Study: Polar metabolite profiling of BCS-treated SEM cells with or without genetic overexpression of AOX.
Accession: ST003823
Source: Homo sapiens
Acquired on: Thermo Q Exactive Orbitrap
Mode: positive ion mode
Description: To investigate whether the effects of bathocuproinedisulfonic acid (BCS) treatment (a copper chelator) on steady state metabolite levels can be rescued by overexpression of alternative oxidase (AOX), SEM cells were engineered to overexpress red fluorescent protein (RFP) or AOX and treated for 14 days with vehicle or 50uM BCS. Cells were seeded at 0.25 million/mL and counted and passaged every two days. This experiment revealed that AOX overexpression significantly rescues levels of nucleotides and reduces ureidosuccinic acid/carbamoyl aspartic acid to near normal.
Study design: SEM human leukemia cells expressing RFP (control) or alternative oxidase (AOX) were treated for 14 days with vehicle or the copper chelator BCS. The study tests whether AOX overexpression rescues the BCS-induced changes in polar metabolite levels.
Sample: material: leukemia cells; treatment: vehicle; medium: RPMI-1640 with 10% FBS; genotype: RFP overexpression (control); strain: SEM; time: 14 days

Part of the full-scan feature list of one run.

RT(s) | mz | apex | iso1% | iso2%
501 | 155.070 | 8.5e4 | - | -
501 | 231.048 | 8.2e4 | - | -
501 | 78.785 | 7.9e4 | - | -
501 | 238.091 | 7.9e4 | - | -
501 | 175.036 | 7.8e4 | - | -
501 | 315.079 | 7.6e4 | - | -
501 | 126.018 | 6.1e4 | - | -
501 | 118.065 | 5.7e4 | - | -
501 | 262.091 | 5.3e4 | - | -
503 | 497.058 | 6.6e5 | - | -
503 | 233.026 | 6.5e5 | - | -
503 | 501.052 | 6.1e5 | - | -
503 | 391.051 | 6.0e5 | - | -
503 | 393.048 | 5.8e5 | - | -
503 | 287.042 | 5.2e5 | - | -
503 | 128.034 | 5.2e5 | - | -
503 | 176.055 | 4.8e5 | - | -
503 | 157.013 | 4.5e5 | - | -
503 | 283.048 | 4.5e5 | - | -
503 | 707.068 | 4.2e5 | - | -
503 | 450.045 | 4.1e5 | - | -
503 | 215.066 | 3.2e5 | - | -
503 | 395.044 | 3.2e5 | - | -
503 | 503.049 | 3.1e5 | - | -
503 | 158.044 | 3.1e5 | - | -
503 | 140.034 | 2.9e5 | - | -
503 | 495.061 | 2.6e5 | - | -
503 | 359.011 | 2.2e5 | - | -
503 | 289.040 | 2.1e5 | - | -
503 | 215.016 | 2.0e5 | - | -
503 | 180.050 | 1.7e5 | - | -
503 | 554.051 | 1.6e5 | - | -
503 | 314.033 | 1.5e5 | - | -
503 | 189.050 | 1.5e5 | - | -
503 | 364.066 | 1.4e5 | - | -
503 | 113.023 | 1.3e5 | - | -
503 | 193.047 | 1.3e5 | - | -
503 | 304.065 | 1.3e5 | - | -
503 | 219.061 | 1.2e5 | - | -
503 | 234.096 | 1.2e5 | - | -
503 | 230.045 | 1.2e5 | - | -
503 | 130.061 | 1.1e5 | - | -
503 | 505.045 | 1.1e5 | - | -
503 | 258.144 | 1.1e5 | - | -
503 | 230.989 | 1.1e5 | - | -
503 | 397.041 | 1.1e5 | - | -
503 | 268.102 | 1.1e5 | - | -
503 | 273.069 | 9.8e4 | - | -
503 | 329.046 | 9.7e4 | - | -
503 | 167.070 | 8.7e4 | - | -
503 | 79.672 | 8.4e4 | - | -
503 | 239.127 | 8.2e4 | - | -
503 | 169.085 | 7.7e4 | - | -
503 | 269.210 | 7.6e4 | - | -
503 | 346.055 | 7.6e4 | - | -
503 | 163.071 | 6.9e4 | - | -
503 | 250.999 | 6.7e4 | - | -
503 | 276.194 | 6.7e4 | - | -
503 | 154.049 | 6.3e4 | - | -
503 | 218.110 | 6.2e4 | - | -
503 | 228.122 | 5.5e4 | - | -
504 | 257.076 | 6.7e5 | 19 | -
504 | 248.016 | 5.2e5 | - | -
504 | 122.096 | 4.7e5 | - | -
504 | 166.070 | 4.7e5 | - | -
504 | 360.211 | 4.4e5 | - | -
504 | 247.042 | 3.4e5 | - | -
504 | 236.013 | 3.0e5 | - | -
504 | 189.984 | 1.7e5 | - | -
504 | 203.052 | 1.6e5 | - | -
504 | 207.060 | 1.5e5 | - | -
504 | 319.062 | 1.5e5 | - | -
504 | 296.096 | 1.5e5 | - | -
504 | 190.071 | 1.4e5 | - | -
504 | 191.139 | 1.3e5 | - | -
504 | 174.076 | 1.1e5 | - | -
504 | 202.071 | 1.1e5 | - | -
504 | 166.090 | 9.5e4 | - | -
504 | 168.068 | 9.4e4 | - | -
504 | 656.065 | 8.9e4 | - | -
504 | 347.056 | 8.8e4 | - | -
504 | 251.987 | 8.2e4 | - | -
504 | 301.052 | 8.0e4 | - | -
504 | 212.164 | 7.8e4 | - | -
504 | 174.997 | 7.8e4 | - | -
504 | 303.067 | 7.3e4 | - | -
504 | 327.077 | 7.0e4 | - | -
506 | 246.000 | 3.0e5 | - | -
506 | 230.005 | 2.6e5 | - | -
506 | 409.075 | 2.4e5 | - | -
506 | 134.081 | 2.1e5 | - | -
506 | 415.026 | 2.0e5 | - | -
506 | 259.092 | 1.1e5 | - | -
506 | 437.008 | 1.1e5 | - | -
506 | 216.086 | 7.3e4 | - | -
507 | 258.109 | 4.0e5 | - | -
507 | 319.075 | 3.1e5 | - | -
507 | 192.086 | 2.6e5 | - | -
507 | 159.185 | 1.8e5 | - | -
507 | 277.102 | 1.5e5 | - | -
507 | 291.068 | 1.1e5 | - | -
507 | 305.083 | 8.7e4 | - | -
507 | 174.087 | 7.9e4 | - | -
507 | 236.149 | 7.3e4 | - | -
509 | 196.073 | 1.9e5 | - | -
509 | 146.081 | 1.3e5 | - | -
509 | 302.097 | 9.4e4 | - | -
509 | 284.196 | 5.6e4 | - | -
510 | 230.113 | 6.7e4 | - | -
510 | 261.120 | 4.4e4 | - | -
512 | 666.128 | 2.8e5 | 25 | -
512 | 314.083 | 2.2e5 | - | -
512 | 307.025 | 5.5e4 | - | -
512 | 213.087 | 4.8e4 | - | -
513 | 141.999 | 5.8e5 | - | -
513 | 247.139 | 2.3e5 | - | -
513 | 322.105 | 1.2e5 | - | -
513 | 143.995 | 5.1e4 | - | -
515 | 231.097 | 2.6e5 | - | -
515 | 185.963 | 1.5e5 | - | -
515 | 123.988 | 1.5e5 | - | -
515 | 185.128 | 1.0e5 | - | -
515 | 346.122 | 5.0e4 | - | -
515 | 581.990 | 4.9e4 | - | -
515 | 201.087 | 4.8e4 | - | -
515 | 563.107 | 4.0e4 | - | -
516 | 219.097 | 4.0e5 | - | -
516 | 88.112 | 1.8e5 | - | -
516 | 205.118 | 1.4e5 | - | -
516 | 311.107 | 1.4e5 | - | -
516 | 191.102 | 1.4e5 | - | -
516 | 367.091 | 1.3e5 | - | -
516 | 164.066 | 1.2e5 | - | -
516 | 327.101 | 1.2e5 | - | -
516 | 444.377 | 1.1e5 | - | -
516 | 187.107 | 1.1e5 | - | -
516 | 159.076 | 4.1e4 | - | -
518 | 107.065 | 5.7e5 | - | -
518 | 225.048 | 1.6e5 | - | -
518 | 185.055 | 1.6e5 | - | -
518 | 161.092 | 4.7e4 | - | -
519 | 118.079 | 4.8e5 | - | -
519 | 132.076 | 4.6e5 | - | -
519 | 332.093 | 2.1e5 | - | -
519 | 274.091 | 1.6e5 | - | -
519 | 246.144 | 1.1e5 | - | -
519 | 166.107 | 1.1e5 | - | -
519 | 255.008 | 7.3e4 | - | -
519 | 198.042 | 4.8e4 | - | -
519 | 167.045 | 4.5e4 | - | -
519 | 274.273 | 4.3e4 | - | -
519 | 431.381 | 4.2e4 | - | -
519 | 142.122 | 4.2e4 | - | -
521 | 310.112 | 3.3e5 | 15 | -
521 | 136.021 | 1.8e5 | - | -
521 | 124.072 | 1.6e5 | - | -
521 | 203.175 | 6.3e4 | - | -
521 | 121.062 | 5.9e4 | - | -
521 | 252.143 | 4.9e4 | - | -
521 | 316.117 | 4.7e4 | - | -
521 | 127.080 | 4.4e4 | - | -
521 | 295.056 | 4.2e4 | - | -
521 | 89.071 | 4.1e4 | - | -
522 | 132.059 | 3.6e5 | - | -
522 | 189.123 | 3.3e5 | 17 | -
522 | 196.063 | 1.6e5 | - | -
522 | 292.101 | 1.5e5 | - | -
522 | 293.009 | 7.5e4 | - | -
522 | 152.016 | 6.2e4 | - | -
522 | 162.997 | 5.8e4 | - | -
522 | 581.006 | 5.6e4 | - | -
522 | 177.148 | 4.8e4 | - | -
524 | 194.128 | 1.2e5 | - | -
524 | 187.069 | 1.2e5 | - | -
524 | 211.018 | 1.1e5 | - | -
524 | 401.211 | 9.7e4 | - | -
524 | 256.174 | 8.9e4 | - | -
524 | 582.986 | 8.8e4 | - | -
524 | 328.112 | 8.7e4 | - | -
524 | 293.195 | 6.5e4 | - | -
524 | 127.061 | 5.5e4 | - | -
524 | 95.060 | 5.1e4 | - | -
524 | 176.139 | 5.0e4 | - | -
524 | 91.054 | 4.7e4 | - | -
525 | 90.055 | 6.4e5 | - | -
525 | 123.040 | 1.7e5 | - | -
525 | 157.073 | 1.7e5 | - | -
525 | 117.075 | 1.0e5 | - | -
525 | 155.106 | 7.5e4 | - | -
525 | 158.165 | 6.8e4 | - | -
525 | 322.123 | 6.8e4 | - | -
525 | 185.117 | 6.5e4 | - | -
525 | 178.058 | 6.4e4 | - | -
525 | 159.112 | 6.0e4 | - | -
525 | 81.044 | 5.6e4 | - | -
527 | 164.090 | 5.8e5 | - | -
527 | 128.143 | 4.6e5 | - | -
527 | 172.096 | 1.5e5 | - | -
527 | 343.151 | 1.4e5 | - | -
527 | 167.092 | 1.2e5 | - | -
